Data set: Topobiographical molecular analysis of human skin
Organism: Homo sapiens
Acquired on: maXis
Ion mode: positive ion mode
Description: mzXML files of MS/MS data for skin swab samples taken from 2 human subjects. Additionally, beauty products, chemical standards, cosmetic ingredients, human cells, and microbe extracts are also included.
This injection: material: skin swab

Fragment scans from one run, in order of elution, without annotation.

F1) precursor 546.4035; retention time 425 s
#m/z (Th),Height
117.090,88
265.168,105
333.186,107
337.108,72
338.113,74
365.132,130
439.252,95
534.882,421
535.381,332
535.886,154
536.383,88
536.442,76
537.358,248
537.862,202
543.395,999
543.897,805
544.400,339
544.897,185

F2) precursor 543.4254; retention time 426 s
#m/z (Th),Height
102.075,81
133.087,77
177.113,84
210.116,105
222.140,65
285.275,93
333.183,107
509.994,88
525.379,70
534.880,999
535.268,72
535.381,549
535.888,177
536.389,170
537.365,237
537.857,107
538.364,98
540.435,100

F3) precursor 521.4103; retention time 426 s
#m/z (Th),Height
102.070,120
133.086,465
286.715,120
307.251,209
333.190,226
359.214,132
362.205,124
365.131,120
414.764,167
438.309,124
492.493,132
504.854,149
512.871,914
513.370,999
513.879,282
515.347,653
515.847,316
516.346,171

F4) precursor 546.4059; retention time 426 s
#m/z (Th),Height
102.065,108
133.087,266
221.136,105
309.191,105
333.187,135
337.103,165
349.181,127
421.237,180
534.879,254
535.389,258
535.882,217
537.366,209
537.877,183
538.365,168
538.410,105
543.398,999
543.897,763
544.401,557

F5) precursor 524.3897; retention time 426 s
#m/z (Th),Height
124.085,152
133.086,297
173.131,138
177.112,185
333.195,142
377.218,152
406.245,155
417.239,158
417.741,168
512.868,583
513.377,699
513.869,475
515.349,640
515.848,333
516.353,267
521.379,999
521.882,982
522.388,607

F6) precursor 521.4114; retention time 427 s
#m/z (Th),Height
127.109,81
133.086,167
177.116,128
247.151,78
333.186,100
349.780,84
388.308,78
414.756,126
415.772,78
459.168,84
480.189,98
512.870,999
513.371,692
513.872,307
514.370,100
515.347,343
515.847,198
519.361,95

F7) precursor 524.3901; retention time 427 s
#m/z (Th),Height
107.050,102
133.085,290
155.108,109
177.117,102
239.143,113
299.201,109
350.178,106
373.220,109
417.238,143
512.871,463
513.371,347
513.874,369
515.349,622
515.843,177
516.353,177
521.380,999
521.887,317
522.384,328

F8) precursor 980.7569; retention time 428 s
#m/z (Th),Height
141.111,880
273.208,799
313.204,840
353.227,999
365.139,840
441.290,880
582.235,880
583.118,920
661.986,999
675.184,880
707.808,880
721.689,880
805.485,880
852.372,840
883.417,959
884.587,880
952.399,880
964.696,840

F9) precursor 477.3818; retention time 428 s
#m/z (Th),Height
133.086,112
144.077,62
177.112,59
285.280,72
333.189,54
362.721,57
370.735,65
371.233,69
373.211,62
459.356,48
460.332,106
468.844,999
469.345,369
469.851,192
470.343,57
471.320,358
471.821,143
472.854,72

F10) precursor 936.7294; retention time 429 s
#m/z (Th),Height
133.085,490
145.019,450
177.112,529
197.233,450
211.133,450
221.135,490
227.160,450
258.127,450
280.856,470
285.284,784
441.278,784
552.266,548
640.951,470
773.668,509
796.067,548
919.652,999
920.649,607
933.535,509

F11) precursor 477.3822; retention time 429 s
#m/z (Th),Height
102.064,108
133.088,226
135.125,162
210.117,115
265.161,129
298.165,137
328.270,104
332.208,111
373.210,349
460.833,151
468.844,999
469.346,801
469.845,198
470.343,119
470.750,104
471.326,410
471.823,270
475.337,158

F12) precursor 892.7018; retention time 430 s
#m/z (Th),Height
133.089,242
177.110,174
191.000,155
197.221,180
253.028,168
285.281,242
329.205,254
329.306,168
396.207,161
471.324,168
566.486,198
618.300,161
773.082,192
804.932,168
875.630,999
876.639,292
877.642,168
889.522,273

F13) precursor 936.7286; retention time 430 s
#m/z (Th),Height
109.063,638
129.074,638
133.082,722
192.103,666
193.105,638
235.146,749
278.074,638
285.279,999
294.088,638
345.250,638
423.250,722
433.307,694
540.359,638
585.252,694
638.863,861
767.321,638
791.820,805
934.590,749

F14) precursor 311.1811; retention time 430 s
#m/z (Th),Height
103.052,241
105.067,433
113.143,289
115.959,229
118.075,277
118.090,313
123.115,325
133.102,325
135.044,578
146.073,506
161.097,999
161.131,289
167.035,241
181.120,253
256.131,241
275.204,241
278.197,265
309.136,433

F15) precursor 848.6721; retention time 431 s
#m/z (Th),Height
113.069,446
133.088,968
167.107,415
177.114,614
265.147,415
285.272,492
299.194,369
309.191,384
329.308,461
441.279,584
467.301,369
473.269,476
474.303,415
511.353,461
561.509,523
671.577,492
831.602,876
832.601,999

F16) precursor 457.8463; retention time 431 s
#m/z (Th),Height
133.085,228
141.111,179
232.132,208
285.282,170
325.288,165
340.705,189
351.196,228
438.815,175
446.829,597
447.335,630
447.831,267
448.330,218
449.308,999
449.812,470
449.867,170
450.303,276
455.347,242
455.845,310

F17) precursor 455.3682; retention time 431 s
#m/z (Th),Height
141.121,100
157.141,93
188.100,93
221.134,157
254.146,103
326.406,103
340.208,189
348.725,157
352.250,96
371.225,150
416.816,96
446.830,999
447.336,368
447.829,235
448.342,96
449.305,446
449.810,432
450.307,103

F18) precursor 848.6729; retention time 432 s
#m/z (Th),Height
133.085,342
162.069,177
177.114,215
197.224,193
221.135,254
235.184,144
236.959,144
282.077,160
293.100,144
309.189,276
485.291,199
635.377,188
740.797,149
808.008,149
812.498,149
831.597,999
832.608,547
845.579,149

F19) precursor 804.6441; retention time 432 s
#m/z (Th),Height
133.086,388
153.126,137
161.118,128
178.111,137
221.137,166
293.178,312
294.178,170
309.186,152
311.190,625
312.192,147
329.199,289
454.313,142
485.296,142
547.404,355
548.401,294
550.432,170
787.577,999
788.580,611

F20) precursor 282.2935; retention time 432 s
#m/z (Th),Height
107.086,825
109.100,347
111.081,387
111.113,622
114.089,367
121.101,347
128.108,652
137.127,326
149.135,540
151.150,418
170.150,367
198.185,642
243.234,978
244.234,316
247.243,805
248.244,479
261.239,509
265.250,999

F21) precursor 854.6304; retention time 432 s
#m/z (Th),Height
99.084,585
123.115,585
146.098,561
178.119,634
211.115,561
234.108,561
248.124,609
293.175,609
308.779,683
315.185,999
385.207,634
562.370,755
563.443,634
698.860,707
825.946,634
850.641,901
851.667,658
852.451,901

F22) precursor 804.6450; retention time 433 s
#m/z (Th),Height
119.084,269
133.086,595
177.110,503
285.282,475
293.179,737
294.176,312
311.191,815
312.192,503
329.196,354
337.104,297
353.214,241
547.404,708
548.405,616
675.964,227
787.580,999
788.581,758
789.592,305
802.509,227

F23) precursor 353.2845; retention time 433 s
#m/z (Th),Height
129.071,349
130.997,289
138.090,265
144.971,277
166.997,289
177.099,301
185.993,265
187.009,289
199.025,999
214.026,277
217.037,457
237.081,301
282.111,289
293.185,385
310.154,265
313.144,265
313.177,349
351.249,289

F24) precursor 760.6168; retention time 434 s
#m/z (Th),Height
133.085,178
161.118,129
177.110,149
221.131,133
241.254,103
265.168,133
285.282,252
289.147,84
329.305,239
373.335,91
397.244,110
415.236,103
435.275,84
442.264,123
547.337,136
743.547,999
744.549,336
745.566,91

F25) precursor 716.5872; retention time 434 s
#m/z (Th),Height
117.090,173
127.146,125
133.085,279
175.097,103
177.112,211
221.139,192
265.160,100
285.280,187
309.187,97
329.301,84
353.216,87
459.289,84
485.299,100
503.309,103
675.382,84
699.523,999
700.527,341
701.531,157

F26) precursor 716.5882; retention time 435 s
#m/z (Th),Height
111.119,76
133.086,131
175.097,76
177.113,184
197.225,65
221.137,88
222.139,63
241.256,94
285.281,89
286.267,65
309.188,76
329.304,99
330.310,65
397.238,96
503.303,124
699.525,999
700.528,445
701.528,106

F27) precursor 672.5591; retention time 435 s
#m/z (Th),Height
95.049,66
115.072,59
133.086,101
163.074,94
177.111,107
197.230,101
221.137,78
285.276,176
309.191,82
353.213,78
368.170,64
371.213,87
459.276,66
611.473,69
655.494,999
656.501,393
657.550,66
669.411,73

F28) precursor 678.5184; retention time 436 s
#m/z (Th),Height
107.089,31
173.144,31
246.239,31
269.148,28
300.075,29
321.229,31
337.105,595
338.108,177
363.140,41
365.135,999
365.270,29
366.138,113
367.135,33
417.332,28
641.434,32
657.504,29
658.512,39
674.535,71

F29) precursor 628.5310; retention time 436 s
#m/z (Th),Height
105.035,70
109.063,70
133.086,282
135.090,75
177.113,221
221.137,96
241.252,154
265.163,168
285.278,241
309.190,91
329.307,140
396.702,70
397.241,106
415.252,120
567.448,111
611.472,999
612.473,566
613.478,96

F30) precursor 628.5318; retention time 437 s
#m/z (Th),Height
133.086,180
161.117,56
177.113,112
221.138,82
285.277,154
309.188,64
327.195,62
329.305,82
330.312,46
353.216,54
371.226,40
397.252,43
415.254,133
416.261,49
523.422,43
611.473,999
612.477,400
613.481,70

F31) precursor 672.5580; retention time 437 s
#m/z (Th),Height
95.082,182
108.091,190
117.089,190
137.978,182
161.116,190
163.074,355
229.248,206
245.074,190
310.171,206
343.144,272
350.196,198
459.282,264
612.396,190
652.418,198
655.497,999
656.498,652
657.501,528
670.104,198

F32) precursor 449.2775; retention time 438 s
#m/z (Th),Height
119.086,100
127.140,68
145.086,86
149.096,90
155.005,75
155.079,68
165.129,97
198.180,68
204.984,75
213.160,75
227.017,68
275.171,75
297.261,86
347.352,68
365.140,75
369.297,999
370.300,279
384.100,79

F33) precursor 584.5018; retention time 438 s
#m/z (Th),Height
133.087,177
141.112,53
141.161,63
177.112,222
221.135,64
265.164,97
285.279,188
286.282,105
309.187,55
327.199,69
329.306,151
371.226,142
410.225,52
417.356,53
479.388,50
567.445,999
568.446,464
569.449,147

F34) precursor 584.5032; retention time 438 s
#m/z (Th),Height
133.086,159
177.112,180
197.224,33
221.139,119
241.255,44
265.162,36
285.279,108
286.278,33
309.193,36
327.200,28
329.307,113
371.226,154
372.232,63
479.394,31
523.416,40
567.445,999
568.448,325
569.451,85

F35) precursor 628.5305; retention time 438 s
#m/z (Th),Height
117.089,84
133.087,356
177.111,168
221.138,97
241.249,97
270.268,100
280.214,84
281.183,100
285.277,168
309.192,126
329.309,158
353.220,120
392.325,116
392.815,81
415.255,97
611.472,999
612.475,547
613.480,87

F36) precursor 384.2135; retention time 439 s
#m/z (Th),Height
105.032,108
118.987,96
141.955,96
159.978,89
174.960,93
252.096,247
272.068,999
273.070,185
301.143,139
302.155,89
317.164,112
317.196,93
337.162,131
360.194,89
366.379,89
367.385,108
368.397,100
382.154,89

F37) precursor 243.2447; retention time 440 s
#m/z (Th),Height
97.061,433
97.102,403
101.059,403
103.075,895
104.081,686
111.081,746
117.092,999
121.105,373
131.111,418
135.117,373
139.110,641
143.057,388
153.130,582
163.147,522
178.000,477
201.186,626
205.195,582
223.206,641

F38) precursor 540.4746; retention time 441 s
#m/z (Th),Height
133.086,210
177.112,117
197.225,33
221.137,74
239.145,33
241.255,46
265.165,30
283.174,75
285.279,106
286.278,43
309.191,42
327.201,168
329.303,149
373.329,34
480.386,37
523.420,999
524.423,424
525.427,88

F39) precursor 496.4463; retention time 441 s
#m/z (Th),Height
127.146,28
133.087,96
177.112,126
195.119,40
197.228,33
221.138,35
239.150,40
241.252,36
265.172,34
283.174,229
284.183,50
285.280,136
329.303,98
391.340,38
435.368,30
479.393,999
480.397,281
481.397,52

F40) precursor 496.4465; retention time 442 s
#m/z (Th),Height
133.086,182
177.111,171
178.119,20
197.226,29
221.140,56
239.154,62
241.252,38
265.168,38
283.176,242
284.179,40
285.277,134
286.285,29
329.304,88
435.369,22
479.394,999
480.397,308
481.397,93
482.409,25

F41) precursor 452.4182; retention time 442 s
#m/z (Th),Height
133.086,257
177.109,54
178.120,38
197.227,33
221.139,47
239.149,241
240.151,63
241.248,38
285.279,72
329.305,40
347.316,26
391.343,31
395.367,31
413.378,54
414.382,38
435.367,999
436.368,338
437.374,45

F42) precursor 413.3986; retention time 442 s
#m/z (Th),Height
109.069,125
111.116,125
131.087,213
133.104,177
143.088,130
149.130,120
173.135,146
184.121,135
200.154,120
202.158,130
255.214,172
273.034,125
380.321,156
387.392,130
393.344,193
395.367,999
396.375,333
411.737,130

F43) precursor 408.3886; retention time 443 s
#m/z (Th),Height
133.088,134
151.096,40
152.102,33
155.180,33
177.111,155
178.114,67
195.123,443
196.129,36
197.225,52
241.250,68
285.281,68
286.275,43
329.315,36
347.308,55
363.307,33
391.341,999
392.345,299
393.344,102

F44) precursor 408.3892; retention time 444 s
#m/z (Th),Height
95.087,39
113.127,40
125.135,40
133.086,121
149.125,42
151.100,82
177.111,100
188.032,46
195.123,335
197.231,75
241.251,54
286.285,63
299.183,42
343.232,44
363.304,40
391.342,999
392.342,188
393.334,40

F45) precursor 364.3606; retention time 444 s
#m/z (Th),Height
106.038,58
107.046,73
133.086,435
134.088,61
139.150,58
141.161,58
151.097,999
157.098,63
163.073,86
197.226,86
219.059,73
241.247,66
243.100,99
257.220,63
285.275,263
347.314,948
348.316,147
356.186,63

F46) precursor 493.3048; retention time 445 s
#m/z (Th),Height
107.087,80
121.098,88
131.110,92
167.104,80
183.179,88
189.051,84
197.149,80
279.156,80
309.786,84
311.223,100
358.223,107
368.178,88
393.338,111
413.323,999
414.327,230
446.174,84
479.399,107
491.370,92

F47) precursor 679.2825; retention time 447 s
#m/z (Th),Height
125.062,32
151.076,38
163.073,28
248.996,31
285.208,28
317.130,27
325.200,28
337.104,458
338.107,204
339.111,34
365.136,999
366.136,193
367.138,31
409.259,36
457.351,69
458.362,36
515.444,30
519.379,28

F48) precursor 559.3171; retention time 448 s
#m/z (Th),Height
141.953,235
142.939,999
195.061,226
237.064,235
240.165,252
263.237,330
309.283,756
347.250,408
348.249,252
391.278,321
411.307,295
435.299,313
439.336,478
455.339,486
456.342,295
479.326,330
480.476,243
481.340,235

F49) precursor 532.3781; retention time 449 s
#m/z (Th),Height
133.086,145
143.083,114
161.121,102
163.910,98
177.115,102
209.118,98
239.150,196
279.239,129
338.288,106
435.369,999
436.369,513
452.394,670
453.399,262
454.402,176
457.352,290
486.277,106
520.018,106
529.348,145

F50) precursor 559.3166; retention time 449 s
#m/z (Th),Height
142.941,481
144.074,218
155.126,263
166.087,445
177.052,245
188.109,227
194.045,281
245.226,327
267.120,236
276.161,236
285.181,227
309.278,999
310.291,281
311.277,336
443.285,300
455.334,218
479.409,218
480.427,272

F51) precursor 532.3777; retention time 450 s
#m/z (Th),Height
133.088,88
155.101,99
167.122,95
217.082,92
239.152,184
285.277,195
293.178,84
309.282,107
313.277,95
337.206,121
431.963,84
435.368,999
436.370,250
452.393,338
453.399,169
457.339,209
516.785,99
530.378,103

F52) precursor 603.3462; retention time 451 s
#m/z (Th),Height
124.085,243
126.066,233
142.940,430
148.001,224
189.059,233
203.019,262
211.144,233
239.085,318
265.106,392
291.149,252
303.231,327
365.137,999
435.309,271
439.325,289
483.369,682
484.371,467
499.357,420
523.358,243

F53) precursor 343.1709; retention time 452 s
#m/z (Th),Height
104.990,65
105.034,667
106.036,65
139.113,62
145.102,70
153.134,79
163.074,999
164.078,172
169.124,79
240.230,65
279.230,163
280.238,146
283.154,68
295.050,70
301.140,68
311.230,68
314.688,65
341.198,68

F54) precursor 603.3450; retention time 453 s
#m/z (Th),Height
115.050,203
131.009,195
142.938,492
186.126,218
239.085,343
241.152,195
255.228,211
265.154,211
307.190,218
327.202,273
345.216,304
365.134,999
366.141,265
483.356,359
499.357,382
523.426,242
563.433,336
601.396,218

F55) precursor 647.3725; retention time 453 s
#m/z (Th),Height
109.103,114
142.005,105
177.046,122
199.150,101
239.085,156
265.105,185
271.175,148
287.150,135
323.258,110
337.104,999
338.111,148
393.363,105
527.393,384
528.401,291
529.403,114
543.384,152
549.825,118
603.332,118

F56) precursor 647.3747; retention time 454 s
#m/z (Th),Height
142.939,301
149.063,129
195.064,115
237.066,112
239.086,261
265.096,98
287.147,152
309.118,118
331.164,102
337.106,999
338.109,135
365.128,108
523.353,223
527.390,657
528.392,274
543.396,135
567.384,112
644.484,108

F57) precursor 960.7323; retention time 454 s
#m/z (Th),Height
107.083,212
133.104,191
147.126,114
167.090,135
240.150,135
265.170,160
282.211,129
309.195,119
309.278,999
310.282,243
336.305,150
421.330,119
541.298,135
627.810,124
660.698,150
768.032,124
940.661,129
944.641,135

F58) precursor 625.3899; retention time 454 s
#m/z (Th),Height
123.119,36
134.087,36
149.135,36
155.111,38
162.989,36
171.107,38
197.076,41
215.145,41
223.103,35
317.116,35
441.343,41
498.828,38
524.344,40
545.403,999
546.406,302
547.406,114
548.412,43
609.454,43

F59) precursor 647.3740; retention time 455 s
#m/z (Th),Height
119.084,75
142.939,111
177.106,75
191.101,83
240.106,83
283.120,113
311.165,80
337.104,999
338.104,89
371.229,86
372.172,78
527.389,227
528.390,138
543.391,86
559.281,102
567.451,78
568.452,75
645.346,75

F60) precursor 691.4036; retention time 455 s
#m/z (Th),Height
187.011,168
239.090,315
258.025,194
265.106,174
309.122,181
323.247,168
338.116,201
347.254,188
365.133,757
571.413,999
572.423,442
573.428,221
589.437,248
590.428,295
591.425,228
591.440,315
687.547,241
689.489,456
